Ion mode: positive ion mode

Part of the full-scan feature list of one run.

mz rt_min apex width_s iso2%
563.530 15.58 4.7e1 7 -
541.532 15.58 4.5e1 8 -
506.461 15.58 4.4e1 9 -
666.659 15.58 3.7e1 5 -
663.640 15.58 3.7e1 8 -
555.550 15.58 3.7e1 3 -
518.448 15.58 3.6e1 5 -
497.477 15.58 2.7e1 7 -
657.592 15.58 2.6e1 4 -
450.387 15.58 1.5e1 4 -
606.587 15.59 8.0e1 5 -
600.534 15.59 5.2e1 21 -
482.462 15.60 4.0e1 5 -
575.518 15.60 3.7e1 10 -
589.527 15.60 3.5e1 5 -
492.451 15.60 3.2e1 12 -
158.960 15.60 3.0e1 10 -
527.528 15.60 2.8e1 5 -
696.664 15.60 2.7e1 6 -
103.955 15.60 2.4e1 25 -
453.766 15.60 1.8e1 4 -
632.598 15.61 7.0e1 13 -
602.550 15.61 6.1e1 4 -
664.652 15.61 5.1e1 4 -
498.489 15.61 4.9e1 5 -
614.551 15.61 4.6e1 8 -
698.635 15.61 3.4e1 4 -
636.629 15.62 7.9e1 12 -
339.333 15.62 6.2e1 4 -
662.645 15.62 5.7e1 16 -
496.479 15.62 4.9e1 3 -
642.568 15.62 3.9e1 4 -
383.275 15.62 3.6e1 5 -
146.980 15.62 3.2e1 5 -
694.700 15.62 3.1e1 11 -
675.649 15.62 3.0e1 3 -
504.435 15.62 2.5e1 4 -
500.506 15.62 2.4e1 3 -
712.637 15.62 2.1e1 5 -
638.631 15.63 5.9e1 14 -
506.453 15.63 4.3e1 12 -
533.478 15.63 2.9e1 10 -
605.569 15.64 5.0e1 9 -
577.531 15.64 4.2e1 4 -
690.676 15.64 3.4e1 4 -
702.668 15.64 2.7e1 12 -
648.633 15.64 6.4e1 6 -
510.493 15.64 6.4e1 4 -
633.603 15.64 4.1e1 7 -
672.633 15.64 4.1e1 4 -
265.960 15.64 1.5e1 9 -
548.508 15.65 8.4e1 8 -
589.543 15.65 3.7e1 7 -
704.675 15.65 3.6e1 10 -
615.546 15.65 2.8e1 3 -
507.259 15.65 2.2e1 8 -
513.502 15.65 2.2e1 5 -
619.576 15.66 5.1e1 8 -
680.658 15.66 3.2e1 4 -
143.067 15.66 2.7e1 8 -
456.452 15.66 2.0e1 5 -
628.562 15.67 5.1e1 9 -
611.610 15.67 3.4e1 13 -
514.502 15.67 3.2e1 4 -
700.651 15.67 3.0e1 11 -
655.559 15.67 1.6e1 3 -
526.525 15.68 6.3e1 8 -
593.571 15.68 5.0e1 3 -
652.660 15.68 4.7e1 5 -
609.600 15.68 4.4e1 6 -
535.486 15.68 4.2e1 8 -
635.624 15.68 4.1e1 4 -
542.556 15.68 3.2e1 5 -
530.461 15.68 3.1e1 6 -
587.530 15.68 2.8e1 7 -
507.460 15.68 2.5e1 6 -
478.427 15.68 2.2e1 5 -
662.632 15.69 6.1e1 13 -
470.459 15.69 2.1e1 4 -
100.956 15.69 2.0e1 6 -
548.503 15.69 8.4e1 41 -
630.583 15.69 6.8e1 14 -
674.641 15.69 5.1e1 7 -
603.546 15.69 4.6e1 6 -
720.710 15.69 3.7e1 5 -
661.634 15.69 3.5e1 3 -
385.336 15.69 3.3e1 4 -
504.441 15.69 2.5e1 8 -
687.648 15.69 2.4e1 4 -
616.564 15.70 7.0e1 11 -
512.501 15.70 6.1e1 11 -
617.562 15.70 5.4e1 5 -
539.524 15.70 5.2e1 5 -
659.603 15.70 3.2e1 7 -
519.465 15.70 2.2e1 7 -
613.522 15.70 2.0e1 3 -
456.443 15.70 1.8e1 5 -
430.902 15.70 1.6e1 6 -
579.548 15.71 5.3e1 10 -
494.454 15.71 4.9e1 11 -
586.520 15.71 4.7e1 5 -
651.649 15.71 3.7e1 9 -
673.624 15.71 2.7e1 5 -
617.409 15.71 2.6e1 2 -
599.515 15.71 2.3e1 9 -
667.679 15.71 2.0e1 6 -
621.600 15.72 5.5e1 9 -
140.993 15.72 5.1e1 14 -
532.470 15.72 5.0e1 9 -
453.790 15.72 1.5e1 5 -
520.475 15.73 5.6e1 12 -
558.489 15.73 3.9e1 9 -
677.657 15.73 3.3e1 11 -
627.591 15.73 2.9e1 3 -
705.701 15.73 2.1e1 3 -
596.594 15.74 7.4e1 4 -
690.663 15.74 4.1e1 9 -
186.977 15.74 3.9e1 11 -
696.628 15.74 2.5e1 3 -
243.879 15.74 2.3e1 4 -
730.700 15.74 1.8e1 6 -
577.546 15.75 5.1e1 3 -
633.596 15.75 3.9e1 4 -
587.524 15.75 2.9e1 3 -
101.006 15.75 2.7e1 14 -
513.499 15.75 2.0e1 5 -
114.010 15.75 1.6e1 4 -
574.520 15.75 8.0e1 21 -
526.517 15.75 7.0e1 10 -
496.472 15.75 5.8e1 3 -
537.509 15.75 5.1e1 27 -
661.627 15.75 4.5e1 9 -
468.454 15.75 2.6e1 8 -
143.954 15.76 7.3e1 5 -
572.503 15.76 5.0e1 11 -
484.475 15.76 4.5e1 6 -
492.443 15.76 3.1e1 17 -
685.637 15.76 2.1e1 9 -
728.696 15.76 2.0e1 3 -
581.567 15.77 6.8e1 10 -
184.984 15.77 6.7e1 8 -
644.609 15.77 5.4e1 3 -
595.578 15.77 5.2e1 5 -
537.505 15.77 3.9e1 9 -
511.487 15.77 3.0e1 6 -
500.501 15.77 2.5e1 5 -
512.510 15.78 5.7e1 4 -
546.492 15.78 5.5e1 9 -
628.575 15.78 4.9e1 7 -
717.686 15.78 1.9e1 5 -
648.618 15.79 7.2e1 16 -
660.626 15.79 7.0e1 12 -
549.503 15.79 4.3e1 10 -
535.494 15.79 3.8e1 4 -
702.676 15.79 3.6e1 7 -
485.336 15.79 3.5e1 3 -
629.568 15.79 3.1e1 8 -
560.510 15.80 7.1e1 4 -
579.555 15.80 6.2e1 27 -
581.581 15.80 5.9e1 5 -
182.962 15.80 5.0e1 15 -
547.492 15.80 3.2e1 8 -
356.184 15.80 2.2e1 4 -
383.261 15.80 2.0e1 7 -
585.597 15.80 1.9e1 7 -
531.455 15.80 1.7e1 6 -
385.343 15.80 1.4e1 4 -
354.187 15.80 5.0e1 5 -
716.689 15.80 2.7e1 7 -
408.339 15.80 2.0e1 6 -
632.587 15.81 8.3e1 3 -
588.535 15.81 8.3e1 51 -
593.572 15.81 7.1e1 9 -
534.486 15.81 7.0e1 12 -
624.609 15.81 6.2e1 5 -
686.646 15.81 3.9e1 11 -
583.582 15.81 3.7e1 6 -
518.461 15.81 3.5e1 2 -
507.462 15.81 3.2e1 6 -
145.949 15.81 3.1e1 3 -
243.882 15.81 2.8e1 5 -
265.961 15.81 1.8e1 4 -
596.584 15.82 7.3e1 3 -
494.452 15.82 4.7e1 5 -
575.516 15.82 4.3e1 7 -
528.540 15.82 3.9e1 3 -
558.495 15.82 3.5e1 5 -
421.317 15.82 1.6e1 6 -
607.577 15.83 5.9e1 8 -
605.568 15.83 5.2e1 6 -
541.538 15.83 5.1e1 5 -
674.646 15.83 4.9e1 8 -
525.509 15.83 3.8e1 18 -
561.499 15.83 3.4e1 3 -
531.364 15.83 2.3e1 6 -
301.132 15.83 1.6e1 6 -
510.489 15.84 7.7e1 14 -
144.978 15.84 7.0e1 8 -
644.588 15.84 6.3e1 6 -
609.599 15.84 5.4e1 4 -
